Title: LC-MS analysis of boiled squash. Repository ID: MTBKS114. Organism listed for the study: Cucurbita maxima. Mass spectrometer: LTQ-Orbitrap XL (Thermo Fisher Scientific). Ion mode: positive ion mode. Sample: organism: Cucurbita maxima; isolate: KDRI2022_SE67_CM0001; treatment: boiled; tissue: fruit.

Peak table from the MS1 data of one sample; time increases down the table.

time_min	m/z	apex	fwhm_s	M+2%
0.20	144.982	3.9e5	55	-
0.32	143.040	4.5e5	14	-
0.55	143.040	4.5e5	17	-
0.75	235.174	1.8e5	36	-
0.75	235.176	1.8e5	34	-
0.78	143.040	4.4e5	17	-
0.92	235.187	1.4e5	26	-
0.92	235.192	8.3e4	59	-
1.04	235.175	1.5e5	42	-
1.10	145.035	4.6e5	7	-
1.30	145.035	4.2e5	31	-
1.50	235.170	7.6e4	17	-
1.82	145.035	3.0e5	25	-
1.82	235.184	1.9e5	16	-
1.82	235.176	1.5e5	30	-
1.82	378.044	8.6e4	18	-
2.44	235.175	2.5e5	30	-
2.52	235.185	2.0e5	78	-
2.58	102.128	2.2e5	97	-
2.61	235.187	1.1e5	18	-
2.82	235.191	6.1e4	88	-
2.91	132.004	3.7e5	41	-
3.23	436.342	1.7e5	219	-
3.44	235.176	1.4e5	18	-
3.44	235.175	1.4e5	76	-
3.80	102.091	1.6e5	172	-
3.80	208.191	1.0e5	144	-
3.97	176.032	8.6e4	100	-
4.03	102.115	2.1e5	26	-
4.03	235.170	6.7e4	16	-
4.06	265.145	1.1e5	29	-
4.15	179.064	8.9e4	65	-
4.18	132.004	2.4e5	34	-
4.18	146.165	1.1e5	7	-
4.24	204.027	1.1e5	99	-
4.29	129.139	1.3e5	13	-
4.32	145.607	2.1e5	13	-
4.32	308.218	8.8e4	15	-
4.32	127.039	8.4e4	149	-
4.32	112.112	7.6e4	13	-
4.32	160.181	6.0e4	13	-
4.35	174.136	1.5e5	17	-
4.37	213.207	1.8e5	12	-
4.37	184.181	1.7e5	14	-
4.40	243.218	9.1e4	12	-
4.46	257.233	4.7e5	12	-
4.46	120.607	1.7e5	12	-
4.46	129.120	8.3e4	14	-
4.52	235.185	1.3e5	27	-
4.52	110.008	1.0e5	7	-
4.55	128.019	2.3e5	8	-
4.55	169.046	1.9e5	7	-
4.55	235.175	1.5e5	15	-
4.60	548.936	1.4e5	11	-
4.63	197.990	9.6e4	20	-
4.63	311.969	9.3e4	8	-
4.63	570.594	7.4e4	9	-
4.65	562.336	3.8e5	26	-
4.65	239.016	2.5e5	20	-
4.65	122.532	9.6e4	15	-
4.68	152.033	3.0e5	7	-
4.68	110.004	1.4e5	15	-
4.68	367.465	7.7e4	10	-
4.68	140.028	6.9e4	20	-
4.68	476.428	6.5e4	10	-
4.68	432.436	6.5e4	10	-
4.68	188.023	6.4e4	20	-
4.70	285.024	1.6e5	15	-
4.70	244.998	1.3e5	13	-
4.70	583.894	9.8e4	12	-
4.70	244.002	9.4e4	13	-
4.70	366.965	8.7e4	12	-
4.70	532.419	8.6e4	12	-
4.70	411.954	8.2e4	15	-
4.70	539.932	8.1e4	10	-
4.70	547.915	7.1e4	13	-
4.70	216.000	6.5e4	16	-
4.70	313.967	6.3e4	18	-
4.73	132.998	4.0e5	15	-
4.73	269.949	3.5e5	13	-
4.73	218.984	3.3e5	13	28
4.73	227.984	2.6e5	12	-
4.73	216.951	2.1e5	10	-
4.73	151.029	2.0e5	10	-
4.73	284.046	1.9e5	12	31
4.73	402.936	1.4e5	10	-
4.73	187.081	1.4e5	18	-
4.73	151.043	1.3e5	9	-
4.73	151.047	1.2e5	10	-
4.73	151.026	1.2e5	13	-
4.73	151.044	1.1e5	12	-
4.73	151.023	1.1e5	13	-
4.73	151.027	1.1e5	18	-
4.73	131.542	1.1e5	13	-
4.73	265.022	1.1e5	10	-
4.73	418.069	1.0e5	16	-
4.73	103.050	1.0e5	10	-
4.73	338.470	1.0e5	12	-
4.73	245.995	9.9e4	10	-
4.73	417.939	9.7e4	12	-
4.73	418.938	9.7e4	10	-
4.73	304.089	8.9e4	20	-
4.73	471.912	7.8e4	9	-
4.73	231.035	7.3e4	20	-
4.73	431.937	6.7e4	10	-
4.73	224.985	6.2e4	13	-
4.73	254.483	6.0e4	9	-
4.73	441.965	6.0e4	17	-
4.75	337.969	5.4e5	13	38
4.75	170.066	5.2e5	13	16
4.75	384.926	4.1e5	12	22
4.75	157.015	3.8e5	13	-
4.75	270.945	3.7e5	13	10
4.75	383.929	3.6e5	13	-
4.75	410.923	2.8e5	15	-
4.75	498.906	2.6e5	12	-
4.75	139.527	2.6e5	18	-
4.75	427.950	2.1e5	10	-
4.75	134.045	2.1e5	15	-
4.75	143.050	1.9e5	20	-
4.75	130.522	1.9e5	16	-
4.75	468.914	1.8e5	13	-
4.75	499.907	1.7e5	10	-
4.75	582.894	1.6e5	10	-
4.75	470.911	1.5e5	10	-
4.75	249.045	1.4e5	20	-
4.75	252.984	1.3e5	15	-
4.75	308.955	9.5e4	12	-
4.75	269.994	9.5e4	12	-
4.75	539.909	9.2e4	7	-
4.75	240.953	9.1e4	12	-
4.75	381.960	8.7e4	9	-
4.75	474.930	8.5e4	12	-
4.75	500.902	8.4e4	10	-
4.75	140.526	7.6e4	15	-
4.75	225.981	7.3e4	7	-
4.75	113.532	7.1e4	15	-
4.75	585.892	6.9e4	12	-
4.75	461.430	6.8e4	7	-
4.75	546.417	6.7e4	12	-
4.75	639.883	6.4e4	7	-
4.75	540.907	6.0e4	9	-
4.77	170.047	5.3e5	13	-
4.77	114.988	4.7e5	13	-
4.77	123.040	4.6e5	13	20
4.77	171.992	4.6e5	12	-
4.77	197.041	4.5e5	13	12
4.77	496.909	3.4e5	13	-
4.77	257.977	3.3e5	12	-
4.77	280.993	3.2e5	10	-
4.77	146.030	3.0e5	16	-
4.77	353.947	2.9e5	12	-
4.77	395.960	2.4e5	10	60
4.77	286.958	2.3e5	13	38
4.77	497.909	2.3e5	13	-
4.77	119.014	2.2e5	15	-
4.77	398.906	2.1e5	10	41
4.77	269.011	2.0e5	13	-
4.77	400.939	2.0e5	12	-
4.77	122.537	2.0e5	12	-
4.77	267.929	2.0e5	7	-
4.77	165.051	1.9e5	13	-
4.77	412.920	1.7e5	13	-
4.77	105.003	1.7e5	15	-
4.77	306.957	1.7e5	9	-
4.77	192.976	1.6e5	11	-
4.77	532.919	1.5e5	9	-
4.77	439.932	1.5e5	10	-
4.77	253.484	1.4e5	9	-
4.77	260.010	1.4e5	13	-
4.77	411.924	1.4e5	13	-
4.77	153.948	1.3e5	12	-
4.77	469.914	1.1e5	12	-
4.77	426.901	1.1e5	9	-
4.77	401.939	1.0e5	12	-
4.77	253.983	1.0e5	7	-
4.77	417.439	1.0e5	12	-
4.77	368.464	9.9e4	9	-
4.77	312.920	9.7e4	13	-
4.77	447.433	9.6e4	10	-
4.77	192.062	9.5e4	13	-
4.77	142.035	9.4e4	12	-
4.77	296.943	9.2e4	13	-
4.77	129.979	9.2e4	12	-
4.77	524.903	9.2e4	9	-
4.77	512.886	9.1e4	12	-
4.77	418.438	8.9e4	10	-
4.77	355.945	8.8e4	12	-
4.77	461.931	8.5e4	12	-
4.77	518.421	8.3e4	7	-
4.77	475.929	8.3e4	10	-
4.77	126.528	8.2e4	20	-
4.77	314.953	7.7e4	12	-
4.77	355.980	7.6e4	9	-
4.77	531.920	7.5e4	7	-
4.77	537.935	7.5e4	12	-
4.77	554.899	7.4e4	9	-
4.77	517.922	7.4e4	12	-
4.77	403.937	7.1e4	12	-
4.77	367.963	7.0e4	9	-
